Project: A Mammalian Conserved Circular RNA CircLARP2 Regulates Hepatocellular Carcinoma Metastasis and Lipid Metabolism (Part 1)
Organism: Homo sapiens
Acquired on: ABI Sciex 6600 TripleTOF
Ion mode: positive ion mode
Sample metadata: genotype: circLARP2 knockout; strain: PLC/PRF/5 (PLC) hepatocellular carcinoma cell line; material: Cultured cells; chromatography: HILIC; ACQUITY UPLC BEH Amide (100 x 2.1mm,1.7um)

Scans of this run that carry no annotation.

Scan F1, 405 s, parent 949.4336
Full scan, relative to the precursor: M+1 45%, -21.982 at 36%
{"mz_values": [949.4338, 789.3431, 830.1467, 946.4831],
 "intensity_values": [1000, 40, 40, 40]}

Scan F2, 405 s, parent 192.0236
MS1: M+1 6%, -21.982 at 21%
{"mz_values": [58.9944, 100.0204, 62.9830, 86.9904, 88.0368, 100.0288, 100.0752, 146.9973],
 "intensity_values": [1000, 1000, 500, 500, 500, 500, 500, 500]}

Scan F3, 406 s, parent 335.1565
{"mz_values": [129.1393, 160.0209, 203.0704],
 "intensity_values": [1000, 1000, 1000]}

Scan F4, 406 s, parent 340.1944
{"mz_values": [281.1192, 193.0271, 239.1126, 281.1310, 136.0562, 138.0500, 193.0954, 235.1031],
 "intensity_values": [1000, 667, 667, 667, 333, 333, 333, 333]}

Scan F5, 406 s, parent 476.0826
{"mz_values": [133.0813, 329.0420],
 "intensity_values": [1000, 1000]}

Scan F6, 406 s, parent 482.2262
{"mz_values": [89.0563, 58.0645, 133.0861, 283.1633, 331.2224, 482.2308],
 "intensity_values": [1000, 500, 500, 500, 500, 500]}

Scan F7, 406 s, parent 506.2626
{"mz_values": [213.9989],
 "intensity_values": [1000]}

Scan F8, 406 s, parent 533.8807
{"mz_values": [474.8625],
 "intensity_values": [1000]}

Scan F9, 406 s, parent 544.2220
{"mz_values": [341.1365, 397.0193, 409.1219],
 "intensity_values": [1000, 1000, 1000]}

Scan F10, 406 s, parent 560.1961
{"mz_values": [405.0053, 560.1916, 136.0627, 192.0210, 391.0305],
 "intensity_values": [1000, 1000, 500, 500, 500]}

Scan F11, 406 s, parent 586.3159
{"mz_values": [586.3083, 409.1475, 440.2148, 169.0981, 226.0730, 386.2518, 471.9914],
 "intensity_values": [1000, 402, 402, 201, 201, 201, 201]}

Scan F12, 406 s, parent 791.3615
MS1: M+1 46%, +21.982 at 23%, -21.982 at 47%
{"mz_values": [773.3443],
 "intensity_values": [1000]}

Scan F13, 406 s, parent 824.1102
{"mz_values": [824.1003, 250.0851, 689.0537, 726.0934],
 "intensity_values": [1000, 250, 250, 250]}

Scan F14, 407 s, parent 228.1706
{"mz_values": [157.0960, 83.0619, 111.0707],
 "intensity_values": [1000, 500, 500]}

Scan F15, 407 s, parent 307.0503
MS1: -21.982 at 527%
{"mz_values": [59.0592, 152.0402, 152.0506],
 "intensity_values": [1000, 1000, 1000]}

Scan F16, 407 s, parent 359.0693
{"mz_values": [267.0272, 167.9998, 178.0654, 184.0669, 187.0415, 194.9941, 195.0118, 240.0979, 254.0809, 285.0510],
 "intensity_values": [1000, 500, 500, 500, 500, 500, 500, 500, 500, 500]}

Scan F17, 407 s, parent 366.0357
{"mz_values": [220.0623, 117.0310, 130.0543, 202.0583, 91.0149, 112.0354, 129.0706, 170.0404, 217.9847, 291.0778],
 "intensity_values": [1000, 600, 600, 400, 200, 200, 200, 200, 200, 200]}

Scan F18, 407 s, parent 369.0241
{"mz_values": [170.0038, 214.0030, 199.9922, 83.0593, 136.0611, 142.9871, 167.9980, 178.0017, 192.0112, 200.0459],
 "intensity_values": [1000, 912, 336, 168, 168, 168, 168, 168, 168, 168]}

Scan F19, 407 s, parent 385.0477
{"mz_values": [136.0578, 134.0264, 229.9838, 88.0157, 175.1094, 237.0159, 250.0717, 272.1701],
 "intensity_values": [1000, 830, 261, 87, 87, 87, 87, 87]}

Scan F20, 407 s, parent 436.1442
{"mz_values": [376.8480, 436.1408, 142.0510, 297.9167, 316.2053, 339.1978, 376.8126],
 "intensity_values": [1000, 1000, 500, 500, 500, 500, 500]}

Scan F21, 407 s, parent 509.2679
{"mz_values": [170.0862, 70.0671, 87.0572, 124.0876, 170.1009, 299.1234, 299.1452],
 "intensity_values": [1000, 667, 333, 333, 333, 333, 333]}

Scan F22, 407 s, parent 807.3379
{"mz_values": [807.3403, 702.3261, 804.7989],
 "intensity_values": [1000, 202, 202]}

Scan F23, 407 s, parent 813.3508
{"mz_values": [813.3926, 813.3486, 813.4448, 813.2805, 812.8918, 812.8237, 813.0480],
 "intensity_values": [1000, 964, 662, 496, 331, 165, 165]}

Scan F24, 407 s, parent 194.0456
{"mz_values": [105.0024, 135.0385, 135.0515, 58.0677, 73.0265, 107.0484, 58.9944, 62.9897, 76.0239, 102.0344],
 "intensity_values": [1000, 294, 294, 196, 196, 196, 98, 98, 98, 98]}

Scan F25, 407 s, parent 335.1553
{"mz_values": [100.0189, 102.0302, 137.0693],
 "intensity_values": [1000, 1000, 1000]}

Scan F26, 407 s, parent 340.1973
{"mz_values": [136.0659, 193.0972, 281.1284, 130.0494, 193.1070, 235.1201, 237.1348, 239.1102],
 "intensity_values": [1000, 667, 667, 333, 333, 333, 333, 333]}

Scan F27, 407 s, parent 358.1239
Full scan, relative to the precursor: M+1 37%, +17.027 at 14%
{"mz_values": [104.1015, 104.1102, 184.0744, 192.0754, 234.0934, 84.0806, 86.0935, 209.0997, 306.1070, 341.0870],
 "intensity_values": [1000, 1000, 1000, 667, 667, 333, 333, 333, 333, 333]}

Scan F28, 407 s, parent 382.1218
{"mz_values": [267.0523, 382.1256, 130.0462, 182.0818, 195.0647, 254.1121, 267.0684, 285.0579, 285.0722, 290.0094],
 "intensity_values": [1000, 1000, 500, 500, 500, 500, 500, 500, 500, 500]}

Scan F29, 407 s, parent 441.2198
{"mz_values": [320.0298, 294.1039, 110.0600, 169.1363, 175.1093, 197.1210, 229.1214, 267.1189, 277.1303, 423.2311],
 "intensity_values": [1000, 666, 333, 333, 333, 333, 333, 333, 333, 333]}

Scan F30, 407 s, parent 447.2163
{"mz_values": [203.1523, 57.0666, 203.1603],
 "intensity_values": [1000, 500, 500]}

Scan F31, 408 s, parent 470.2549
{"mz_values": [213.1342, 355.2134, 470.2586],
 "intensity_values": [1000, 250, 250]}

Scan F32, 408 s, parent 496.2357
{"mz_values": [496.2324, 399.1863, 399.2031, 89.0589, 271.0815, 271.0999, 381.1318],
 "intensity_values": [1000, 754, 754, 251, 251, 251, 251]}

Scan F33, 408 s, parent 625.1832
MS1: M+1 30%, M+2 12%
{"mz_values": [607.1607, 582.2861, 589.7120, 607.2750],
 "intensity_values": [1000, 500, 500, 500]}

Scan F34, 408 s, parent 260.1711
{"mz_values": [70.0647, 173.0902, 104.1073, 115.0856, 46.0680, 83.0567, 87.1018, 88.0802, 106.1069, 116.0661],
 "intensity_values": [1000, 1000, 667, 667, 333, 333, 333, 333, 333, 333]}

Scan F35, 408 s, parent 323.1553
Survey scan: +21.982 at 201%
{"mz_values": [166.0728, 323.1546, 84.0419, 126.0472, 138.0516, 166.0800, 192.0851, 241.1200],
 "intensity_values": [1000, 500, 250, 250, 250, 250, 250, 250]}

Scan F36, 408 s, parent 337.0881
{"mz_values": [98.9817, 69.0346, 69.0381, 80.9735, 85.0212, 173.0181],
 "intensity_values": [1000, 250, 125, 125, 125, 125]}

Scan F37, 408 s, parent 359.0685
{"mz_values": [129.1040, 187.0567, 195.0038, 205.0656, 205.0495, 222.1223, 246.1803, 313.1217, 342.0973],
 "intensity_values": [1000, 1000, 1000, 1000, 500, 500, 500, 500, 500]}

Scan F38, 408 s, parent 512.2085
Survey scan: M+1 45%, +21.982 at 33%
{"mz_values": [89.0562, 133.0844, 397.1338, 415.1437, 415.1810, 468.1857],
 "intensity_values": [1000, 1000, 1000, 1000, 1000, 1000]}

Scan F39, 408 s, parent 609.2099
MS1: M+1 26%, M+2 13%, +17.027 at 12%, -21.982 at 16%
{"mz_values": [609.2123, 388.1096, 582.2861, 70.0647, 508.1481, 512.1823, 547.0683, 591.1768, 591.2042, 607.2784],
 "intensity_values": [1000, 95, 95, 48, 48, 48, 48, 48, 48, 48]}

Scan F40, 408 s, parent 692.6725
{"mz_values": [514.0475, 649.1000, 120.0787, 130.0446, 147.0687, 191.1165, 192.1241, 219.0981, 219.1126, 320.0223],
 "intensity_values": [1000, 1000, 500, 500, 500, 500, 500, 500, 500, 500]}

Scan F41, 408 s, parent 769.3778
{"mz_values": [70.0647, 371.2358, 427.2270, 692.6913, 767.0144, 767.0611],
 "intensity_values": [1000, 1000, 1000, 1000, 1000, 1000]}

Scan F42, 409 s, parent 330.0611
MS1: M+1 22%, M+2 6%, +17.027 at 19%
{"mz_values": [70.0671, 169.1473, 198.1186, 116.0737, 152.1077, 169.1364, 169.1565, 197.1250],
 "intensity_values": [1000, 1000, 667, 333, 333, 333, 333, 333]}

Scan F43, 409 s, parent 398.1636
{"mz_values": [230.1030, 248.1044, 101.0715, 283.1348, 380.1340, 100.0780, 182.0761, 202.0922, 227.1073, 230.1116],
 "intensity_values": [1000, 1000, 667, 667, 667, 333, 333, 333, 333, 333]}

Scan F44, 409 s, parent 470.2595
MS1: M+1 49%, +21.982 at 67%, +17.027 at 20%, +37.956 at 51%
{"mz_values": [213.1302, 470.2557],
 "intensity_values": [1000, 1000]}

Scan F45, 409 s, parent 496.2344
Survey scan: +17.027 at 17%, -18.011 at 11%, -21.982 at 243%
{"mz_values": [399.1864, 381.1813, 376.8206, 399.2116, 435.8267],
 "intensity_values": [1000, 500, 250, 250, 250]}

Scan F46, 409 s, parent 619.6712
{"mz_values": [104.0514, 201.1126, 181.0972, 229.0938, 398.2212, 415.2212, 416.2068, 543.9505, 581.2932],
 "intensity_values": [1000, 667, 333, 333, 333, 333, 333, 333, 333]}

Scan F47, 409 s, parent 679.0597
{"mz_values": [679.0640, 350.0205, 544.0324, 649.1002, 86.0975, 332.1999, 374.0244, 428.0379, 514.0254, 514.0445],
 "intensity_values": [1000, 496, 372, 372, 248, 248, 248, 248, 248, 248]}

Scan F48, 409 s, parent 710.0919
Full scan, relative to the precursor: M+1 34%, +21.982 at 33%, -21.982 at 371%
{"mz_values": [710.0933, 363.0346, 137.0693, 381.0386, 693.0466, 693.0799, 363.0560, 250.0961, 250.1116, 341.0481],
 "intensity_values": [1000, 238, 87, 87, 87, 87, 86, 58, 58, 58]}

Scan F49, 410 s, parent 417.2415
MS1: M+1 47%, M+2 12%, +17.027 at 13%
{"mz_values": [417.2425, 70.0706, 158.1015, 175.1151, 271.1742, 288.2032, 288.2247, 382.2220],
 "intensity_values": [1000, 667, 333, 333, 333, 333, 333, 333]}

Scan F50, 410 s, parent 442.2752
{"mz_values": [442.2752, 70.0683, 175.1225, 293.0182, 328.1860, 383.0549, 425.1879],
 "intensity_values": [1000, 667, 333, 333, 333, 333, 333]}

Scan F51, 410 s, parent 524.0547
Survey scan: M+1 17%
{"mz_values": [136.0578, 70.0647],
 "intensity_values": [1000, 500]}

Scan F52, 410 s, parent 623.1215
{"mz_values": [276.0741, 348.0727, 136.0595, 276.0367, 276.0508, 524.0492],
 "intensity_values": [1000, 500, 250, 250, 250, 250]}

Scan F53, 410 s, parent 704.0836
{"mz_values": [687.0301, 687.0670, 687.0964, 687.1111, 250.0806, 357.0302, 368.0292, 533.9780, 552.0099, 589.1052],
 "intensity_values": [1000, 836, 668, 504, 336, 336, 336, 336, 336, 336]}

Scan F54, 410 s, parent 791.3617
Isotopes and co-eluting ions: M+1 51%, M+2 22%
{"mz_values": [704.3759, 753.4272],
 "intensity_values": [1000, 1000]}

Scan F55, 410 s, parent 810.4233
{"mz_values": [791.3416],
 "intensity_values": [1000]}

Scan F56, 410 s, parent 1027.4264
{"mz_values": [810.7299, 1024.2523, 1024.3063],
 "intensity_values": [1000, 1000, 1000]}

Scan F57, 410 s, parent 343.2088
{"mz_values": [211.1123, 70.0659, 147.1234, 150.1023, 176.1020, 246.1275, 263.1492, 263.1652],
 "intensity_values": [1000, 500, 500, 500, 500, 500, 500, 500]}

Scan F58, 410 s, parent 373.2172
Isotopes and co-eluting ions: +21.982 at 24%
{"mz_values": [373.2151, 175.1169, 312.1653, 70.0600, 70.0647, 73.0470, 84.0806, 115.0872, 116.0662, 129.1009],
 "intensity_values": [1000, 667, 667, 333, 333, 333, 333, 333, 333, 333]}

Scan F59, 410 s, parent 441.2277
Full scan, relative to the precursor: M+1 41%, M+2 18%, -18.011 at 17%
{"mz_values": [197.1231, 227.1032, 169.1401, 197.1389, 70.0647, 175.1188, 186.1183, 320.0150, 320.0401, 326.1476],
 "intensity_values": [1000, 600, 400, 400, 200, 200, 200, 200, 200, 200]}

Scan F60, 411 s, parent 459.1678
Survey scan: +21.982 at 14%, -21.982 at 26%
{"mz_values": [226.0751, 358.1276, 339.1254, 397.2013, 441.1470, 123.0473, 243.0990, 243.1077, 339.1565, 358.1117],
 "intensity_values": [1000, 1000, 750, 750, 750, 500, 500, 500, 500, 500]}

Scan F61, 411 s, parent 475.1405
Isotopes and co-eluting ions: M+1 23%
{"mz_values": [355.1025, 214.0894, 259.0643, 445.1820],
 "intensity_values": [1000, 500, 500, 500]}

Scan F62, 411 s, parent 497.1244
{"mz_values": [333.0689, 453.0737, 453.0947, 453.1156],
 "intensity_values": [1000, 1000, 1000, 1000]}

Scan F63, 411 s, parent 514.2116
{"mz_values": [294.1065],
 "intensity_values": [1000]}

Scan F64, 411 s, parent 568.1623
{"mz_values": [568.1587, 404.1065, 524.1457, 200.0400, 206.0529, 413.0194],
 "intensity_values": [1000, 420, 280, 140, 140, 140]}

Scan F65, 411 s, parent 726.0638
{"mz_values": [408.0000, 378.9816, 709.0792],
 "intensity_values": [1000, 500, 500]}

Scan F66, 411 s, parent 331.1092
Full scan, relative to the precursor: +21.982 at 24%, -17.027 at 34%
{"mz_values": [226.0623, 126.0503, 128.0238, 175.1242, 331.1071],
 "intensity_values": [1000, 500, 500, 500, 500]}

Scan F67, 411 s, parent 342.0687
{"mz_values": [136.0561, 164.0652, 168.0871, 245.1077, 325.1153],
 "intensity_values": [1000, 1000, 1000, 1000, 1000]}

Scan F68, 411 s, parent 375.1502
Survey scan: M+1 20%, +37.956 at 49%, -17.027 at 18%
{"mz_values": [102.0557, 84.0445, 84.0522, 86.0610, 129.1009, 133.0569, 170.0019, 201.1205, 227.0628, 86.0948],
 "intensity_values": [1000, 667, 667, 667, 667, 667, 667, 667, 667, 333]}

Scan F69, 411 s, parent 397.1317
{"mz_values": [265.0742, 283.0898, 308.1239, 380.0901, 397.1282, 84.0561, 100.0695, 155.0367, 170.0330, 221.0931],
 "intensity_values": [1000, 1000, 1000, 1000, 1000, 500, 500, 500, 500, 500]}

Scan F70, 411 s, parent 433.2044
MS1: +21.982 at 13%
{"mz_values": [126.0551, 175.1261, 221.0869, 59.0581, 70.0659, 101.0743, 112.0844, 144.0594, 158.0944, 204.0707],
 "intensity_values": [1000, 667, 667, 333, 333, 333, 333, 333, 333, 333]}

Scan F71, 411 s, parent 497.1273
{"mz_values": [497.1281, 453.1093, 453.0824],
 "intensity_values": [1000, 750, 500]}

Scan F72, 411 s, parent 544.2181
{"mz_values": [162.0590, 388.9877, 473.1764],
 "intensity_values": [1000, 1000, 1000]}

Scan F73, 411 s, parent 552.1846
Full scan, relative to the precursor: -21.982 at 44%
{"mz_values": [552.1912, 388.1208, 406.1342, 508.1387, 388.1291, 388.1623, 404.9994, 508.1577, 508.1767, 533.8770],
 "intensity_values": [1000, 182, 122, 122, 61, 61, 61, 61, 61, 61]}

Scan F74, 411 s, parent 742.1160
{"mz_values": [710.0969, 363.0318, 710.0406, 363.0399],
 "intensity_values": [1000, 192, 189, 96]}

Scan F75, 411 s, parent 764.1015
{"mz_values": [764.0984, 732.0461, 732.0842],
 "intensity_values": [1000, 113, 113]}

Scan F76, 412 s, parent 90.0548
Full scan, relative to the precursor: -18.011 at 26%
{"mz_values": [44.0505],
 "intensity_values": [1000]}

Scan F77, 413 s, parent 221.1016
{"mz_values": [84.0470, 85.0497, 44.0486, 72.0773, 92.0528, 121.0600, 128.0667, 130.0654, 132.0489, 158.0714],
 "intensity_values": [1000, 1000, 500, 500, 500, 500, 500, 500, 500, 500]}

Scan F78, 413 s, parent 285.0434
{"mz_values": [136.0839, 136.1036, 83.0593, 153.1075],
 "intensity_values": [1000, 500, 250, 250]}

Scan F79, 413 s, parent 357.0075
{"mz_values": [237.0157, 247.0938, 267.0063, 357.0033, 58.0623, 70.0670, 97.0285, 113.0386, 129.0928, 129.1056],
 "intensity_values": [1000, 1000, 1000, 1000, 500, 500, 500, 500, 500, 500]}

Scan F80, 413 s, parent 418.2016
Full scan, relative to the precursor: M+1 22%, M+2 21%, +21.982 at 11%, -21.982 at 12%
{"mz_values": [175.1223, 70.0600, 116.0706, 130.0574, 158.0890, 169.0522, 175.1112, 197.0992, 200.0318, 215.1226],
 "intensity_values": [1000, 500, 500, 500, 500, 500, 500, 500, 500, 500]}

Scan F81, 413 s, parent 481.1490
{"mz_values": [263.0646, 481.1509, 72.0821, 317.0602],
 "intensity_values": [1000, 1000, 500, 500]}

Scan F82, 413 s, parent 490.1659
{"mz_values": [460.1477, 175.9993, 176.0142, 228.0293, 460.1175],
 "intensity_values": [1000, 500, 500, 500, 500]}

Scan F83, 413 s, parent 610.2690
{"mz_values": [104.0470, 201.0965, 229.1000, 355.0703, 200.0278, 201.1045, 348.0723, 355.0862, 490.2495, 534.2697],
 "intensity_values": [1000, 1000, 1000, 1000, 500, 500, 500, 500, 500, 500]}

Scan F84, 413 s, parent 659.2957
{"mz_values": [385.1641, 456.2043, 523.9940, 272.1235, 330.0059, 385.1420, 456.2374, 524.0422, 527.2382, 133.0844],
 "intensity_values": [1000, 750, 750, 500, 500, 500, 500, 500, 500, 250]}

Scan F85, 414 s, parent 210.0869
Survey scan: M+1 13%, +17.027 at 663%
{"mz_values": [59.0527],
 "intensity_values": [1000]}

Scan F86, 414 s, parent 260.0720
{"mz_values": [70.0623, 84.0805, 88.0868, 104.1087, 115.0871, 172.1117, 85.0808, 112.0889, 114.0643, 116.0131],
 "intensity_values": [1000, 1000, 1000, 1000, 1000, 1000, 500, 500, 500, 500]}

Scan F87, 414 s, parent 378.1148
{"mz_values": [276.0598, 122.0593, 188.0902, 188.0979, 200.0279, 294.0821, 134.0588, 140.0649, 170.0824, 202.0242],
 "intensity_values": [1000, 667, 667, 667, 667, 667, 333, 333, 333, 333]}

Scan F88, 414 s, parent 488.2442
{"mz_values": [488.2448, 116.0645, 129.1040, 227.1008, 391.1885, 470.2372],
 "intensity_values": [1000, 116, 116, 116, 116, 116]}

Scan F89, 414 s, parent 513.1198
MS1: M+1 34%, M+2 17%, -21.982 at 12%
{"mz_values": [513.1144, 513.1621, 513.2990, 513.1812, 513.2353, 513.3404],
 "intensity_values": [1000, 400, 400, 200, 200, 200]}

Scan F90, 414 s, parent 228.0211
{"mz_values": [111.0721, 110.0688, 96.0579, 83.0580, 123.0799, 157.0853, 165.0927, 70.0647, 84.0780, 94.0440],
 "intensity_values": [1000, 448, 358, 179, 179, 179, 179, 90, 90, 90]}

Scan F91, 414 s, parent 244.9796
{"mz_values": [70.0705, 84.0458, 124.9311],
 "intensity_values": [1000, 1000, 500]}

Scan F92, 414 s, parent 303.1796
{"mz_values": [70.0611, 72.0797, 129.1391, 132.0764, 154.0985],
 "intensity_values": [1000, 1000, 1000, 1000, 1000]}

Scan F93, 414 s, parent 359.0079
{"mz_values": [84.0548, 88.0723, 88.0815, 86.0922, 99.0949, 160.0510, 179.0323, 184.0667, 247.0828, 329.2278],
 "intensity_values": [1000, 1000, 1000, 500, 500, 500, 500, 500, 500, 500]}

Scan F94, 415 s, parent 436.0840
{"mz_values": [136.0659, 136.0544, 97.0216, 149.0178, 275.0591, 275.1174, 286.0837, 323.1697],
 "intensity_values": [1000, 667, 333, 333, 333, 333, 333, 333]}

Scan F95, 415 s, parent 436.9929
{"mz_values": [217.0788, 436.9948, 133.0520, 137.0676, 204.0746, 216.1006, 282.0527, 317.0703],
 "intensity_values": [1000, 1000, 500, 500, 500, 500, 500, 500]}

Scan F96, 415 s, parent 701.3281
{"mz_values": [623.3297],
 "intensity_values": [1000]}

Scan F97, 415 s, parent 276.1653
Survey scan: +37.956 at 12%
{"mz_values": [70.0646, 112.0918, 175.1111, 74.0592, 150.0298, 158.0836, 230.1305, 276.1671],
 "intensity_values": [1000, 667, 667, 333, 333, 333, 333, 333]}

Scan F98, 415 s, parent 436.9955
{"mz_values": [317.0776, 126.0581, 216.0881, 217.0829, 300.0375, 317.0926, 317.0976, 420.0827, 420.0971],
 "intensity_values": [1000, 500, 250, 250, 250, 250, 250, 250, 250]}

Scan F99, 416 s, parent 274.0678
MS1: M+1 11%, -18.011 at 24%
{"mz_values": [102.0627, 56.0509, 98.9872, 84.0470, 98.9788, 74.0641, 85.0289, 57.0357, 70.0670, 80.9735],
 "intensity_values": [1000, 920, 743, 419, 314, 209, 209, 105, 105, 105]}

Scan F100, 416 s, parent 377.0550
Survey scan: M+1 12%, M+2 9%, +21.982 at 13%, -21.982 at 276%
{"mz_values": [377.0604, 233.0002, 167.0465, 201.0307, 320.0296, 274.0368, 152.0279, 199.0155, 256.9895, 257.0098],
 "intensity_values": [1000, 454, 387, 331, 240, 172, 129, 129, 129, 129]}

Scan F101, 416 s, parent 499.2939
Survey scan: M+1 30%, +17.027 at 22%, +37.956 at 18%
{"mz_values": [499.2919, 415.1520, 482.2733],
 "intensity_values": [1000, 200, 200]}

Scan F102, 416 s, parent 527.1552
{"mz_values": [527.1605, 347.0976, 213.1136],
 "intensity_values": [1000, 150, 50]}

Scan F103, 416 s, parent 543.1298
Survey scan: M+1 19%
{"mz_values": [543.1309, 86.0961],
 "intensity_values": [1000, 139]}

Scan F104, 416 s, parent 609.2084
{"mz_values": [200.0397, 388.1066, 448.1304, 508.1763, 591.1832, 591.2106, 592.3113],
 "intensity_values": [1000, 1000, 1000, 1000, 1000, 1000, 1000]}

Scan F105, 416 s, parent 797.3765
{"mz_values": [797.3882, 399.0288],
 "intensity_values": [1000, 88]}

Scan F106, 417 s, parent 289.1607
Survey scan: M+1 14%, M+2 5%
{"mz_values": [70.0647, 60.0504, 72.0786, 84.0742, 88.0367, 112.0800, 157.0731, 175.1020, 175.1243, 213.0748],
 "intensity_values": [1000, 250, 250, 250, 250, 250, 250, 250, 250, 250]}

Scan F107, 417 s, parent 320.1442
{"mz_values": [72.0834, 74.0617, 200.0359],
 "intensity_values": [1000, 500, 500]}

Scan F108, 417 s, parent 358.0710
{"mz_values": [341.1001, 112.1113, 131.0497, 184.0707, 186.1105, 341.0715],
 "intensity_values": [1000, 500, 500, 500, 500, 500]}

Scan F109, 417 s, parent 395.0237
{"mz_values": [40.9581, 89.0602, 291.1401],
 "intensity_values": [1000, 1000, 1000]}

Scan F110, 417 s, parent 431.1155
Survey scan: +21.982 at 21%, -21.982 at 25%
{"mz_values": [431.1165, 311.0713],
 "intensity_values": [1000, 201]}

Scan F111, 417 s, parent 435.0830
{"mz_values": [435.0878, 170.0386, 170.0496, 307.0988, 348.0359, 348.0699, 390.0556],
 "intensity_values": [1000, 500, 500, 500, 500, 500, 500]}

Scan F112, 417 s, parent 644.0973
{"mz_values": [112.0562, 112.0458, 227.0247, 227.0756, 306.0506, 339.0529, 384.8114, 421.0486, 427.2446],
 "intensity_values": [1000, 667, 667, 333, 333, 333, 333, 333, 333]}

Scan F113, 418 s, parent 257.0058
{"mz_values": [98.9830, 110.0688, 70.0635, 112.1112, 136.0807, 198.0098],
 "intensity_values": [1000, 1000, 500, 500, 500, 500]}

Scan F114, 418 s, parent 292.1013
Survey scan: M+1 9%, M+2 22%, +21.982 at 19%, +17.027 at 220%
{"mz_values": [72.0797, 84.0458, 126.0566, 84.0380, 84.0509, 102.0514, 130.0686, 144.0645, 162.0518, 292.0974],
 "intensity_values": [1000, 1000, 1000, 500, 500, 500, 500, 500, 500, 500]}

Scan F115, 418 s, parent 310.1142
{"mz_values": [70.0647, 130.0542, 145.0664, 70.0706, 84.0406, 116.0736, 127.0541, 138.0598, 142.0476, 208.0647],
 "intensity_values": [1000, 1000, 1000, 667, 667, 667, 667, 667, 667, 667]}

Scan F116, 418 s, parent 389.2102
{"mz_values": [158.0873, 175.1186, 274.1952, 255.1077, 273.1166, 70.0635, 112.0815, 158.0573, 274.1812, 60.0547],
 "intensity_values": [1000, 911, 553, 442, 442, 332, 332, 332, 332, 221]}

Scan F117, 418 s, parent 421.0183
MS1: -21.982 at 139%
{"mz_values": [175.1186, 223.0070, 306.1611],
 "intensity_values": [1000, 1000, 1000]}

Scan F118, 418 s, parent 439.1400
{"mz_values": [277.0764, 277.0952, 245.1209, 277.1115],
 "intensity_values": [1000, 1000, 500, 500]}
